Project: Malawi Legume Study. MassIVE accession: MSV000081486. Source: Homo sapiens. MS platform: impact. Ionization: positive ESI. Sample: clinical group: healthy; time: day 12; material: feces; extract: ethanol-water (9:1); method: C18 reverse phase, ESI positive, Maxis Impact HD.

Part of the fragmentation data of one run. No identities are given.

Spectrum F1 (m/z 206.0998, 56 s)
91.0545,2.2
117.0681,4.1
118.0656,10.7
130.0672,5.9
132.0782,7.3
143.0730,4.1
144.0774,5.7
146.0603,45.0
147.0433,3.2
147.0635,4.4
154.0289,2.1
159.0934,8.1
170.0597,8.3
188.0378,6.8
188.0711,100.0
189.0749,21.7

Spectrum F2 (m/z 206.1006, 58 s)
115.0533,2.2
117.0569,2.7
118.0635,11.2
130.0637,3.9
132.0770,3.9
142.0651,2.5
143.0723,4.4
144.0797,14.6
146.0590,44.1
147.0583,2.9
159.0927,6.4
170.0615,4.7
188.0701,100.0
189.0737,16.6
206.0971,2.7

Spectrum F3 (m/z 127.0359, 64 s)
80.0490,8.1
81.0346,8.1
84.9597,30.2
108.0430,11.9
127.0380,100.0

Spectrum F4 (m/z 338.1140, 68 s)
130.0646,96.9
131.0695,11.7
133.0167,12.2
169.0177,12.2
194.9863,12.2
202.8890,9.7
212.0703,11.2
219.9298,12.8
223.0333,16.8
230.0349,9.7
236.0953,16.8
244.1538,10.7
269.0684,14.8
270.9119,11.7
277.0955,9.7
286.1293,14.8
294.9060,9.7
299.0726,18.9
304.3782,18.4
315.0618,21.4
318.1472,19.4
338.1113,100.0

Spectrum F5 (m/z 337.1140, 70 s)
130.0625,100.0
137.0573,17.6
151.0402,12.0
153.0234,12.7
175.9895,16.9
192.9485,15.5
209.9381,28.2
213.0827,19.7
214.9153,15.5
222.8931,14.1
254.0892,22.5
259.0385,25.4
283.9600,13.4
293.0427,24.6
295.9107,23.9
302.9603,17.6
306.9079,21.8
309.0461,14.1
318.1472,16.2
319.1243,19.7
335.0759,15.5
335.1844,13.4

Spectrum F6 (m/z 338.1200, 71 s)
84.0769,8.4
130.0666,100.0
131.0704,14.2
133.9213,8.0
181.0065,8.4
188.9208,9.3
210.1176,12.9
215.9599,13.8
235.0593,12.4
249.0647,9.8
253.7817,7.6
253.8251,8.9
260.9262,11.6
277.1328,8.4
277.9081,11.1
292.1593,11.6
292.2975,8.0
294.2694,11.1
296.0688,8.9
317.7582,13.8
336.0162,11.1
336.3841,11.1

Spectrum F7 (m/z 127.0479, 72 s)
84.0425,16.7
84.9591,100.0
102.9712,15.1
108.9834,15.6
120.9808,20.3

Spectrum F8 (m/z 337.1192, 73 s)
105.0728,11.3
116.0727,13.7
130.0637,100.0
131.0705,9.7
132.0676,8.9
140.0673,9.3
169.1445,16.1
176.0738,10.9
200.0011,13.3
208.9830,9.7
211.1084,11.3
223.1176,10.1
244.9655,9.3
272.1610,19.0
274.9358,9.7
297.0375,8.9
301.9914,11.3
310.0243,10.5
318.1569,8.9
322.9707,10.1
328.1038,10.1
335.0463,10.1

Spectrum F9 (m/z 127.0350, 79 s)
84.9604,49.5
102.9743,11.2
120.9785,8.2
127.0374,100.0

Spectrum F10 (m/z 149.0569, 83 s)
105.0351,5.0
106.0486,8.6
115.0091,8.0
121.9657,5.0
122.0169,9.4
130.0853,6.2
149.0596,100.0

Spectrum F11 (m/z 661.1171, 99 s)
202.0184,14.7
234.0226,10.6
238.0346,13.1
246.0070,15.7
256.0490,11.5
264.0188,32.7
282.0298,74.0
300.0459,27.9
306.7865,12.8
343.0450,9.6
349.8158,9.6
359.0433,16.7
437.0366,10.3
451.0838,12.5
453.0629,100.0
454.0571,27.9
471.0761,43.3
472.0754,16.7
477.9968,9.9
487.9994,10.3
492.4977,13.1
520.0280,10.6

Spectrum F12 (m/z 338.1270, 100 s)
121.0506,15.4
130.0651,100.0
147.0438,20.0
172.0311,17.7
191.1488,16.1
202.0169,14.6
203.0204,13.8
210.1092,16.1
216.8695,20.0
228.1809,18.5
232.7986,19.2
238.0406,14.6
252.0372,22.3
265.0237,14.6
266.9480,18.5
275.0516,16.1
282.0283,33.1
290.1495,18.5
301.0310,14.6
315.9815,18.5
327.0774,25.4
329.9784,14.6

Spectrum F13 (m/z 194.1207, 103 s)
105.0341,7.9
133.0833,8.8
135.0440,43.4
136.9308,7.6
153.0554,6.3
153.1968,5.7
160.9916,11.6
167.0332,12.0
170.9670,9.1
171.9811,6.0
172.9573,6.9
173.0041,11.6
175.1450,8.2
182.0494,9.4
190.9626,6.3
190.9862,6.6
194.1172,100.0

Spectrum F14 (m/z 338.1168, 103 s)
127.0418,8.5
130.0645,100.0
131.0592,14.4
146.0632,14.4
147.0409,8.5
149.0615,16.1
169.1362,7.6
185.9313,9.7
210.1126,9.7
214.9979,12.3
231.0651,10.2
232.0477,11.0
236.0975,15.3
252.9457,12.7
275.9662,9.3
282.0286,39.4
284.9033,8.9
291.9083,8.5
292.0769,7.6
298.9648,8.9
300.1046,9.3
320.9729,8.9

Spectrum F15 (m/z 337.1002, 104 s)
81.0329,12.6
109.0284,13.2
116.9854,11.5
130.0654,100.0
131.0721,15.9
147.0439,11.5
156.0467,19.8
173.0881,17.0
203.9406,11.0
207.0990,13.2
208.0484,12.1
214.1079,10.4
232.8909,14.3
260.1048,14.3
263.9227,17.0
274.9185,11.5
282.0228,11.0
297.8301,11.0
300.0448,25.8
312.8939,18.1
335.1353,18.1
335.1831,14.3

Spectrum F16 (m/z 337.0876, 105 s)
130.0654,100.0
131.0719,21.1
146.9020,16.4
173.0913,18.7
175.0183,14.8
185.0206,13.3
188.0322,13.3
205.1625,21.9
218.1201,27.3
260.9974,16.4
270.9932,18.7
301.0257,18.0
301.8990,15.6
305.0052,13.3
305.0906,15.6
307.0475,14.8
315.0558,16.4
330.9022,17.2
335.1696,12.5

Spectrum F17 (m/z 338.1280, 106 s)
120.9777,13.2
130.0638,100.0
159.0830,24.3
200.9993,16.9
201.1543,14.7
202.1240,15.4
203.0553,19.9
215.0699,11.8
232.0526,27.2
242.9262,15.4
257.0337,19.1
264.7303,19.1
276.0702,14.7
277.1587,22.1
284.8713,13.2
300.1104,12.5
312.9160,15.4
332.0940,18.4
333.9865,22.1
336.1914,14.7
336.2546,30.1

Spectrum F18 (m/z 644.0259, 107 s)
144.0580,75.6
147.0468,95.1
202.0037,56.1
238.0309,68.3
260.9451,63.4
286.9125,63.4
289.1042,56.1
318.9909,61.0
390.9800,58.6
400.9431,100.0
428.1348,73.2
454.8735,68.3
458.9471,65.9
495.5278,78.1
506.9742,61.0
508.8145,58.6
522.2706,63.4
554.0822,78.1
570.1257,78.1
574.0340,63.4
577.2928,80.5
616.4998,65.9

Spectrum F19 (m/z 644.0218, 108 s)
204.0820,48.7
224.0227,53.8
290.0775,53.8
310.9066,61.5
328.9867,46.1
349.4085,46.1
350.6779,82.0
354.8055,59.0
367.0629,56.4
373.3671,46.1
413.0347,61.5
442.9570,64.1
446.2461,61.5
462.9550,71.8
494.3585,64.1
527.2322,66.6
538.2379,61.5
545.7852,100.0
548.8170,56.4
597.7892,59.0
613.7083,64.1
623.9948,76.9

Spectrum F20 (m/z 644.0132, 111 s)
138.0564,10.1
256.9414,12.5
308.8830,14.6
338.1082,10.1
354.9269,11.5
387.0489,9.7
392.9906,9.4
408.7806,9.0
411.9160,8.3
445.2761,10.4
460.7915,8.3
461.4415,12.8
464.3900,11.8
477.0359,9.7
495.4451,8.7
500.9897,13.9
503.5449,8.3
551.4748,11.8
608.8057,8.3
635.2436,8.7
641.0047,9.0
644.0132,100.0

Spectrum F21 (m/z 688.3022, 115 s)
87.0463,9.9
130.0550,8.3
130.0902,7.6
160.0957,18.8
163.0378,36.6
164.0433,7.6
204.1225,29.3
240.1054,8.3
250.0978,12.1
250.1287,100.0
259.9839,10.2
337.1054,8.0
352.9302,7.6
353.8995,10.8
396.1895,77.7
397.1966,10.8
486.1100,12.7
489.0607,8.3
538.4055,10.5
541.5151,12.1
553.0712,11.5
633.9976,8.0

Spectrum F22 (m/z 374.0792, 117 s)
124.9904,6.2
135.0489,7.2
145.0293,8.4
163.0379,100.0
164.0429,5.4
187.0148,6.8
193.0172,6.2
200.9839,5.6
205.0007,5.2
215.0543,6.0
221.0449,6.0
237.0138,7.8
241.0251,4.4
241.2697,5.4
271.9196,5.6
273.0230,7.0
287.0506,5.6
299.1114,4.4
318.1339,4.8
331.1534,6.6
332.0669,8.2
337.9934,7.6

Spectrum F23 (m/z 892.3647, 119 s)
129.0522,8.3
132.1049,9.6
143.0320,9.4
147.0653,11.3
161.0407,11.1
163.0530,12.2
180.0225,8.5
264.1116,11.3
264.1449,100.0
265.1447,24.4
342.9186,9.6
410.1591,6.6
410.2058,43.8
411.2071,9.6
458.2963,6.4
646.0473,7.0
657.8206,6.6
681.7350,8.5
687.0735,6.6
732.2784,6.8
788.5208,8.1
892.3680,28.4

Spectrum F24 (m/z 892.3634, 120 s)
83.0506,11.2
143.0403,8.6
161.0462,12.4
163.0431,19.5
218.1394,11.5
264.1459,82.2
265.1470,25.3
323.1002,9.5
376.9442,8.6
410.2004,100.0
411.2146,15.5
455.4063,9.2
576.1476,12.4
585.3712,8.6
671.1088,9.8
712.0221,10.3
732.3093,13.5
732.3616,12.4
733.2687,8.6
756.5676,9.5
768.4833,8.6
892.3687,76.4

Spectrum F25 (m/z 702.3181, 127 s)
87.0438,9.0
147.0636,4.2
174.1108,9.3
218.1381,18.6
254.0245,4.1
264.1446,85.0
265.1480,16.8
306.1599,4.2
350.2272,4.4
410.2009,100.0
411.2035,23.5
443.9403,4.6
507.0037,5.0
535.3991,5.0
556.2513,12.2
557.2640,5.9
558.2640,4.4
583.9960,4.3
609.7465,6.3
644.0110,29.4
645.0215,6.3
702.3197,28.9

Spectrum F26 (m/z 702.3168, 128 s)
75.0416,5.2
174.1113,5.3
215.1342,4.0
218.1414,12.1
219.1271,3.9
264.1450,100.0
265.1481,12.0
410.1125,4.0
410.1371,3.9
410.2026,92.3
411.2033,18.3
412.2084,9.5
442.8929,3.8
463.9893,4.9
538.2549,3.8
556.2619,5.4
558.4398,5.0
595.9702,4.3
622.0109,5.2
644.0055,16.4
669.0115,4.3
702.3227,31.9

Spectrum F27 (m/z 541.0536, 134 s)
92.0517,5.0
145.0220,3.8
148.0455,4.6
151.0837,4.4
156.0113,59.5
157.0182,9.5
187.1478,4.9
203.0215,3.8
229.0334,4.3
236.0735,3.8
271.0315,100.0
272.0327,16.7
273.0276,14.5
344.9935,5.4
381.1941,4.1
403.2232,5.0
410.7908,5.7
439.0237,4.4
439.0908,4.1
474.5232,5.0
480.6889,4.3
499.2639,4.6

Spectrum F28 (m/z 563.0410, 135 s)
129.0591,5.1
156.0083,4.8
212.0910,4.5
271.0323,16.2
287.0844,4.2
293.0153,100.0
293.8727,4.0
293.9904,4.7
294.0169,8.4
295.0066,7.5
311.0185,6.8
312.0363,4.0
312.8061,4.0
313.0707,4.4
363.0054,10.9
367.9510,5.3
425.4807,4.2
428.2913,5.4
454.0086,4.4
474.6709,6.8
520.1782,4.2
560.2501,4.4

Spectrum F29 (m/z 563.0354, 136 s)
143.0799,6.3
189.0832,8.6
201.1162,6.3
205.0515,8.6
241.0355,6.1
258.0037,6.8
292.9129,7.4
293.0128,100.0
294.1923,5.4
295.0146,11.5
306.9362,10.8
318.9860,6.3
341.0678,5.6
382.0331,7.4
415.2409,9.3
425.0677,6.1
436.4971,6.3
437.9895,5.9
458.4406,6.8
488.4490,6.1
492.1429,6.5
522.9042,5.9

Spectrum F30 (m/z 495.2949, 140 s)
112.1080,6.7
119.0457,11.8
130.1447,7.2
147.0452,31.9
155.1184,16.1
162.0538,9.7
203.1186,13.5
204.1029,14.1
205.1030,5.9
239.0715,6.7
246.9216,5.9
251.0683,6.6
254.0956,5.7
265.0850,10.2
350.2676,5.9
358.2078,6.1
375.2425,21.2
376.2463,9.4
422.4204,7.6
476.2454,6.7
493.2798,35.3
495.3019,100.0
